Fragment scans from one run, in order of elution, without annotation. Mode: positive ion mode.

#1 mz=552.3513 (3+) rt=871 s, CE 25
**50-100%** 177.1121,199.1251,221.1385,546.6783,547.0125,547.3461
**10-50%** 136.3837,138.0325,155.0992,175.0965,178.1149,182.0587,202.0777,221.6399,229.6513,243.1519,251.6656,265.1646,300.1905,353.2169,541.0024,541.3376,541.6714,552.3546
**0-10%** 224.4358,547.6824,665.4184,687.9364

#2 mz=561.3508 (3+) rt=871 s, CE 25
**50-100%** 177.1121,221.1384,819.5131,820.0154,820.5167
**10-50%** 155.0992,173.5396,173.5488,199.1252,199.6270,202.0777,207.6386,221.6401,222.1422,229.6512,243.1514,251.6650,353.2176,555.6789,556.0178,556.3525,556.6857,561.3533,731.4637,811.0036,811.5004,812.0020,821.0168

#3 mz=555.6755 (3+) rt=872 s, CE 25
**50-100%** 177.1121,221.1384
**10-50%** 146.0937,155.0990,199.1252,221.6402,243.1515,265.1645,283.1755,811.5082
**0-10%** 164.1044,168.1071,175.0963,178.1151,199.6270,202.0777,207.6385,229.6519,243.6536,251.6651,270.8401,271.1748,309.1904,353.2173,635.3885,723.4414,767.4693,812.0123

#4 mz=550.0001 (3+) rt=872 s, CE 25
**50-100%** 177.1121,199.1252,221.1384
**10-50%** 146.0937,155.0990,168.1069,199.6270,221.6401,243.1515,265.1645,283.1750
**0-10%** 146.5954,155.6007,164.1043,173.5461,175.0965,177.6139,178.1155,190.1200,239.1488,243.6533,309.1905,327.2014,415.2530,679.4089,723.4364,767.4615,811.4877

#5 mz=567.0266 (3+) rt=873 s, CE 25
**50-100%** 177.1121,221.1384,561.3535,561.6873,562.0217
**10-50%** 155.0988,175.0964,178.1155,199.1253,229.6516,243.1515,251.6654,265.1649,555.6788,556.0130,556.3474,562.3541,567.0288
**0-10%** 177.6136,202.0777,207.6382,221.6408,230.1534,262.7459,273.6775,295.6909,828.5215,1034.5452

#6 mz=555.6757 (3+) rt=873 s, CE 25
**50-100%** 177.1120,199.1253,221.1384
**10-50%** 146.0935,155.0989,173.5471,175.0962,178.1151,199.6269,221.6399,229.6518,243.1517,243.6534,265.1649,283.1761,309.1913,811.5074,812.5174
**0-10%** 168.1068,177.6140,207.6386,251.6648,285.5157,353.2174,397.2458,555.6788,767.4628,784.4916

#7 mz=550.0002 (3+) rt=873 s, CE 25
**50-100%** 177.1122,199.1252,221.1384
**10-50%** 146.0937,155.0990,175.0966,199.6270,221.6401,243.1515,265.1646
**0-10%** 155.6007,164.1043,168.1068,177.6137,178.1152,190.1197,222.1415,239.1487,243.6529,283.1752,309.1910,327.2025,415.2554,591.3587,679.4097,723.4369,767.4621,811.4859

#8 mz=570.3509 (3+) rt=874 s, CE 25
**50-100%** 177.1121,199.1253,221.1385
**10-50%** 146.0936,155.0989,173.5483,229.6520,243.1517,265.1647,283.1751
**0-10%** 164.1042,168.1067,175.0964,178.1153,199.6266,202.0777,207.6382,221.6397,239.1490,243.6538,251.6652,273.6782,300.1912,309.1902,327.2031,353.2175,570.3500,1309.1936

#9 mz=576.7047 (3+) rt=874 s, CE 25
**50-100%** 177.1121,221.1384,841.5243
**10-50%** 155.0989,173.5419,173.5502,175.0961,199.1254,229.6517,243.1515,251.6652,265.1646,273.6783,283.1748,295.6909,309.1905,570.6950,571.0247,576.7007,740.4664,833.0119,834.0118,842.0270,842.5259,843.0277,872.5441
**0-10%** 202.0777,570.3530

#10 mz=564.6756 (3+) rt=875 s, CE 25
**50-100%** 177.1121,199.1253,221.1384
**10-50%** 146.0937,155.0990,199.6270,221.6400,243.1515,265.1646,283.1754
**0-10%** 155.6006,164.1043,168.1069,175.0966,177.6140,178.1154,190.1201,222.1414,239.1491,243.6533,309.1911,327.2016,353.2174,679.4113,723.4369,767.4614,811.4888,855.5159

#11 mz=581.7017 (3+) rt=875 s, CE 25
**50-100%** 177.1121,221.1384,576.0285,576.6978
**10-50%** 146.0937,155.0991,173.5483,175.0962,199.1250,199.6270,202.0777,221.6401,243.1516,243.6531,251.6649,265.1647,270.8407,273.6795,570.6895,571.0233,576.3627,581.7046
**0-10%** 204.0719,295.6919,311.5302,321.3722,556.0142,562.0223

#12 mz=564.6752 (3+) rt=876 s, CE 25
**50-100%** 177.1121,199.1252,221.1384
**10-50%** 146.0937,155.0989,168.1068,199.6268,221.6402,243.1515,265.1646,283.1752
**0-10%** 155.6008,164.1042,175.0964,177.6138,178.1156,222.1419,239.1488,243.6531,309.1908,353.2173,371.2280,635.3848,679.4083,723.4382,767.4635,811.4857,855.5135

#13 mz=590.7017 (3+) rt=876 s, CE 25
**50-100%** 177.1121,221.1385
**10-50%** 168.1068,173.5454,175.0965,199.1254,199.6267,202.0777,207.6382,229.6515,243.1514,251.6645,265.1646,273.6774,283.1755,300.5256,309.1906,343.1662,585.3687,585.7054,586.0398,590.7056
**0-10%** 146.0933,155.0988,221.6406,230.1533,320.5426,569.6825

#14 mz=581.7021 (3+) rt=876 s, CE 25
**50-100%** 177.1120,577.6805,578.0140,578.3513,583.3545,584.0249
**10-50%** 150.9350,173.5477,182.0582,188.1031,199.1250,202.0777,204.0722,210.1151,221.1383,232.1284,243.1520,276.1582,283.1736,309.1906,576.6975,577.0341,583.6895,745.4211,789.4478,966.5543,1003.9618,1337.7277

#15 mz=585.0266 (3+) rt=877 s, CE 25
**50-100%** 177.1121,221.1384
**10-50%** 146.0938,155.0990,173.5421,199.1252,207.6382,243.1516,265.1647,283.1755,309.1916,855.5377,856.0453,856.5414
**0-10%** 164.1042,173.5512,175.0961,177.6143,199.6265,221.6400,229.6514,239.1493,243.6535,251.6647,314.8670,327.2008,353.2159,767.4685

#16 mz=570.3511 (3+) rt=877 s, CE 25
**50-100%** 177.1121,199.1252,221.1385
**10-50%** 155.0989,168.1068,202.0777,221.6403,229.6519,243.1515,251.6653,265.1650,283.1754
**0-10%** 146.0938,155.6003,164.1042,175.0965,178.1154,199.6270,210.1160,300.1899,353.2168,571.9884,679.4205,723.4480,769.4453,833.5293,834.0323,899.5423

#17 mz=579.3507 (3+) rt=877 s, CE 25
**50-100%** 177.1121,199.1252,221.1384
**10-50%** 146.0937,155.0990,168.1068,199.6270,221.6401,243.1516,265.1647,283.1754
**0-10%** 155.6006,164.1043,175.0966,177.6138,178.1154,190.1198,222.1416,239.1489,243.6532,309.1909,327.2018,353.2173,679.4126,723.4387,767.4642,811.4891,855.5126

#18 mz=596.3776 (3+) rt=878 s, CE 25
**50-100%** 177.1122,221.1384,590.7036,591.0376,591.3724,596.3798
**10-50%** 177.6143,199.1253,199.6271,202.0777,207.6386,229.6518,243.1520,251.6648,265.1646,270.8409,353.2184,397.2450,585.0287,585.3618,585.6937,591.7054,731.4584,775.9925,797.4968,872.5457
**0-10%** 286.2978,784.4882

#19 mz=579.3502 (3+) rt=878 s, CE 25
**50-100%** 177.1121,199.1252,221.1383
**10-50%** 146.0937,155.0989,199.6269,221.6400,243.1516,265.1646,283.1752
**0-10%** 155.6007,164.1044,168.1068,173.5479,175.0964,177.6137,178.1153,219.1230,239.1487,243.6533,309.1913,327.2022,353.2170,371.2279,635.3863,723.4393,767.4636,811.4896

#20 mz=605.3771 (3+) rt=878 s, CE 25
**50-100%** 177.1121,221.1384,885.5519,886.0550,886.5552
**10-50%** 146.0937,155.0989,173.5445,199.1250,202.0777,229.6517,243.1516,251.6651,265.1647,273.6785,283.1754,353.2160,600.0452,600.3799,600.7155,605.3803,784.4891,877.0403,877.5393
**0-10%** 175.0965,723.4466,878.0425,916.5736

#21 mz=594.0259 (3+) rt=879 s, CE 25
**50-100%** 177.1122,199.1253,221.1383
**10-50%** 146.0938,155.0990,168.1069,199.6269,221.6400,243.1515,265.1646,283.1751
**0-10%** 155.6008,164.1044,173.5471,175.0964,177.6138,178.1152,190.1203,239.1488,243.6531,309.1910,327.2012,353.2167,355.0698,767.4630,855.5125,899.5364,943.5596

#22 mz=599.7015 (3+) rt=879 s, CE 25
**50-100%** 177.1121,221.1384
**10-50%** 146.0936,155.0988,173.5450,175.0963,199.1252,199.6268,229.6518,243.1517,265.1647,285.5161,309.1916,594.7125,877.5543,878.0590
**0-10%** 168.1067,178.1155,221.6400,243.6527,256.1652,283.1745,300.1904,327.2011,353.2162,397.2438,593.0264,679.4230

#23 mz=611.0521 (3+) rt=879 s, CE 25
**50-100%** 177.1122,221.1385,605.3785,605.7133,606.0471,611.0542
**10-50%** 155.0988,175.0965,199.1253,202.0777,221.6404,229.6516,243.1515,251.6648,273.6781,283.1758,309.1913,590.7025,599.7023,600.0394,600.3738,606.3795,775.4904,820.0142
**0-10%** 252.1673,265.1647,591.0376,600.7051

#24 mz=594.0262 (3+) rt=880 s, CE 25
**50-100%** 177.1121,199.1253,221.1384
**10-50%** 146.0937,155.0990,199.6269,221.6401,243.1515,243.6532,265.1648
**0-10%** 146.5953,155.6005,159.1017,164.1043,168.1069,175.0965,177.6138,178.1155,190.1199,202.0777,219.1223,222.1414,239.1492,283.1754,309.1915,353.2173,371.2272,397.2429

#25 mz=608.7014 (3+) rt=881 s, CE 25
**50-100%** 177.1122,199.1253,221.1384
**10-50%** 146.0938,155.0990,168.1069,175.0964,199.6270,221.6399,243.1515,243.6532,265.1646,283.1750
**0-10%** 155.6007,164.1043,173.5455,177.6138,178.1155,190.1199,200.1275,202.0777,222.1415,239.1488,309.1908,327.2017,371.2281,415.2542,441.2711

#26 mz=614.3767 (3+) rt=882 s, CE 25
**50-100%** 177.1121,221.1385
**10-50%** 155.0989,175.0964,199.1252,199.6268,202.0777,221.6397,229.6518,243.1516,265.1648,283.1755,285.5157,309.1913,899.5662,900.0705
**0-10%** 168.1070,178.1156,300.1919,353.2173,379.9658,397.2444,545.0878,607.7008,614.3781,767.4794,803.1047,1120.8263

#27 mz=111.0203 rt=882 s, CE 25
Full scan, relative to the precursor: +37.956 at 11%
**50-100%** 87.0041
**10-50%** 72.9372,90.9477,96.0093,97.0095,108.9582
**0-10%** 69.0447,77.9986,88.0040,99.0138,106.0149,111.0203

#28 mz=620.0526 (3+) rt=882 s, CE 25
**50-100%** 177.1120,221.1385
**10-50%** 155.0986,199.1252,202.0777,207.6386,221.6401,229.6517,243.1511,251.6646,252.1666,265.1649,273.6773,487.9446,614.6700,614.7214,615.0566,615.3876,894.5668
**0-10%** 150.9361,168.1070,219.1225,267.2419,353.2187,436.0823,835.3397,896.1766,974.0311

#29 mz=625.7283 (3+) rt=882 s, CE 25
**50-100%** 177.1121,221.1385,620.0539,620.3882,620.7234,625.7301
**10-50%** 173.5414,173.5486,199.1255,199.6276,207.6383,221.6402,243.1519,251.6657,265.1642,273.6778,283.1750,285.5156,327.2007,397.2444,614.3788,615.0468,621.0586,797.9974,820.5174,842.0209
**0-10%** 202.0777,309.1897

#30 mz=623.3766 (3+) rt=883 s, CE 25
**50-100%** 177.1122,199.1252,221.1384
**10-50%** 155.0990,168.1069,175.0965,221.6402,243.1515,265.1645,283.1752
**0-10%** 164.1043,173.5405,173.5493,177.6137,178.1155,190.1200,199.6270,202.0777,219.1227,222.1414,239.1484,243.6532,309.1914,327.2007,353.2165,397.2433,441.2691,635.3831

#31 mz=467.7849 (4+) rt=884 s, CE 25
**50-100%** 177.1121,221.1385
**10-50%** 155.0990,173.5404,173.5490,199.1254,202.0777,213.3767,221.6406,243.1517,265.1657,413.3051,431.3160,432.3152,634.4921,641.9325,1074.0463,1082.1600,1415.1259,1644.4177
**0-10%** 156.0495,170.3285,244.6856,258.0116,299.5329,318.2477,1078.8411

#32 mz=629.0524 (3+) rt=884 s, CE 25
**50-100%** 177.1121,221.1384
**10-50%** 155.0991,175.0961,178.1156,199.1252,243.1517,251.6647,265.1647,273.6778,283.1750,309.1920,353.2159,629.0499,855.5172,922.0801,922.5804
**0-10%** 150.9331,150.9422,202.0777,243.6530,300.5251,459.2779,547.6584,669.5873,687.3682,697.9448,921.5807

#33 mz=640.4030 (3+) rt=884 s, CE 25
**50-100%** 173.5439,177.1121,221.1383,634.7297,635.0635,635.3994,640.4049
**10-50%** 168.1070,199.1253,202.0777,207.6370,221.6396,229.6519,243.1518,251.6656,265.1645,283.1761,335.2190,516.2354,517.2370,629.7217,635.7331,863.5355,910.2429,916.5633
**0-10%** 243.6526,307.4956,633.3698

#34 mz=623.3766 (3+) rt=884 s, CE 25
**50-100%** 177.1120,199.1252,221.1384
**10-50%** 155.0989,168.1068,199.6268,221.6403,243.1516,243.6530,265.1647
**0-10%** 155.6005,161.1171,164.1043,175.0963,177.6135,178.1155,190.1199,200.1278,219.1223,283.1758,301.1549,309.1912,327.2024,397.2430,547.3331,855.5153,856.5236,899.5444

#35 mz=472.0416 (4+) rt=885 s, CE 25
**50-100%** 173.5452,177.1121,221.1384
**10-50%** 155.0991,177.6138,178.8295,194.8588,199.1253,200.3676,202.0777,325.5222,355.2634,356.2668,503.8273,636.9049,1438.9479,1611.0266,1754.4696
**0-10%** 152.4730

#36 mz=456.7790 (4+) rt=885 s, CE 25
**50-100%** 177.1122,199.1250,221.1387
**10-50%** 146.0934,146.7819,150.9343,153.3571,155.0993,156.7325,161.6726,173.5467,186.3784,197.9669,202.0777,207.0210,265.1642,301.2289,433.8384,584.8113,604.0826,710.1481

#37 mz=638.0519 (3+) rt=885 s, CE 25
**50-100%** 177.1122,199.1253,221.1384
**10-50%** 155.0990,173.5444,199.6269,221.6400,243.1516,243.6532,265.1645,283.1755
**0-10%** 168.1069,175.0966,177.6136,178.1154,190.1201,219.1221,309.1910,353.2177,397.2451,591.3605,679.4120,811.4890,899.5442,933.0570,935.0288,943.5730,988.5978

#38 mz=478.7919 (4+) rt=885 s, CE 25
**50-100%** 177.1121,221.1385
**10-50%** 155.0988,168.1067,173.5403,173.5490,199.1252,199.6270,202.0777,239.1495,243.1517,265.1639,283.1759,327.2021,503.3049,591.3581
**0-10%** 163.5738,265.4997,309.1926,371.2302,459.2796,476.2495,547.8315,550.8587,674.8444,846.4268,1178.5059,1192.8600

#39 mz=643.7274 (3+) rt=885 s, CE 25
**50-100%** 177.1121,221.1384,943.5936
**10-50%** 155.0990,199.1252,202.0777,221.6406,229.6514,243.1515,243.6526,265.1638,283.1746,638.7381,944.0931,1452.0835
**0-10%** 155.6010,156.9593,175.0967,177.6126,193.9658,199.6269,204.0580,397.2451,419.9941,511.3193,571.6500,637.3908

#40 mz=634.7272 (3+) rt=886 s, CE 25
**50-100%** 177.1121,221.1386,629.7304,930.0793
**10-50%** 155.0989,173.5479,175.0959,199.1255,202.0777,229.6520,243.1507,273.6779,283.1769,291.1926,300.1903,309.1909,340.0225,353.2198,476.1541,574.4326,623.9059,629.3975,634.7288,715.6495,847.0181,929.5751,930.5824,1860.8242

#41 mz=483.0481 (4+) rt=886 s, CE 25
**50-100%** 177.1121,221.1383
**10-50%** 155.0989,173.5468,199.1254,199.6282,202.0777,221.6410,239.1488,242.5330,243.1512,265.1649,303.1345,304.1421,421.1775,429.3026,465.3036,649.5441,719.8766,855.6610,910.1409,1118.0575,1739.6871,1921.4714
**0-10%** 159.0280,197.9492,201.0038,366.9604

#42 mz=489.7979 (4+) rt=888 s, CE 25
**50-100%** 177.1121,221.1384
**10-50%** 155.0990,168.1074,173.5491,175.0963,199.1254,199.6270,202.0777,243.1510,283.1763,415.2545,679.4130,862.8096,1364.4918
**0-10%** 221.6408,235.8146,270.8187,272.9610,355.5163,948.4988,1264.1337

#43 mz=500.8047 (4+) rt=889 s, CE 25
**50-100%** 177.1121,199.1254,221.1382
**10-50%** 162.1123,168.1063,175.0961,190.1198,202.0777,243.1506,250.4895,265.1643,283.1752,371.2277,415.2539,1605.7358,1981.4095
**0-10%** 164.1039,173.5484,177.2413,221.6393,224.7351,239.1495,535.2063,591.3617,1548.2638

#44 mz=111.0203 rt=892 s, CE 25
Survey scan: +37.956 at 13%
**50-100%** 87.0041
**10-50%** 72.9371,77.9988,88.0043,90.9477,97.0096
**0-10%** 55.0543,69.0449,78.9991,96.0093,99.9482,108.9582

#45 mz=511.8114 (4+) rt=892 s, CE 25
**50-100%** 177.1121
**10-50%** 168.1069,199.1253,202.0777,221.1386,243.1512,265.1645
**0-10%** 158.4595,162.9789,175.0961,190.1193,199.0162,199.6273,283.1753,294.5005,312.9470,320.8703,327.2018,368.3989,371.2280,507.1663,542.3214,1111.0563,1175.7926,1217.3563,1306.0321,1914.6331,1915.9707

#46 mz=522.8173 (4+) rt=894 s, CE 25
**50-100%** 177.1122,199.1252,221.1385
**10-50%** 164.1041,168.1067,173.5469,175.0966,199.6266,202.0777,216.5194,221.6406,223.0643,242.0551,265.1641,283.1755,371.2285,409.0468,416.3912,684.5461,855.6455,1309.1919,1309.9764,1915.7526
**0-10%** 173.9573,194.5933

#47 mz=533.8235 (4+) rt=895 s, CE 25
**50-100%** 177.1122,199.1252,221.1385
**10-50%** 168.1066,173.5474,175.0963,177.6138,181.4119,202.0777,221.6403,231.7357,243.1516,243.6530,265.1646,296.0247,503.3087,770.3845,809.9649,1550.4827,1589.8193
**0-10%** 156.5175,247.9238,291.8947,309.1917

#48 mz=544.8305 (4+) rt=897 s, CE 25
**50-100%** 177.1121
**10-50%** 168.1067,173.5484,199.1251,199.6258,202.0777,204.7800,221.1383,256.4530,283.1745,294.5167,371.3540,410.0384,763.4622,799.2729,893.8152

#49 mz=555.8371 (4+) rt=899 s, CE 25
**50-100%** 177.1121,221.1387
**10-50%** 173.5440,176.4966,199.1255,199.5951,202.0777,212.0572,213.6853,219.4076,221.6394,225.7696,243.1520,281.7211,333.7889,570.8469,617.2185,675.5676,725.4495,824.4590,1011.9434,1327.1689,1461.6718,1634.5302,1811.0345

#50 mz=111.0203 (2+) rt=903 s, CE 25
**50-100%** 87.0041,113.9636
**10-50%** 77.9988,88.0043,98.5120,115.9640,131.9742
**0-10%** 69.0447,72.9372,87.5057,88.5031,89.5068,90.9477,96.0093,97.0095,99.5122,108.9583,116.9716,133.9745,202.0777

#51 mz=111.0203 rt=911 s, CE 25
**50-100%** 87.0041
**10-50%** 77.9988,88.0042,97.0095
**0-10%** 69.0448,72.9372,90.9478,96.0094,99.9479,108.9582

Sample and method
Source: Homo sapiens
Mass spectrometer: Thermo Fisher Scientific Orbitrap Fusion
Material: infant stool
Extract: methanol
Clinical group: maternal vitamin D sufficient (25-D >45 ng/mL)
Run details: chromatography: Reversed phase; Phenomenex Luna C18 (100 mm x 1 mm, 3-micron, 100 angstrom Pore); vitamin d status: High; sample source: Infant Stool MS Ionization
Dataset: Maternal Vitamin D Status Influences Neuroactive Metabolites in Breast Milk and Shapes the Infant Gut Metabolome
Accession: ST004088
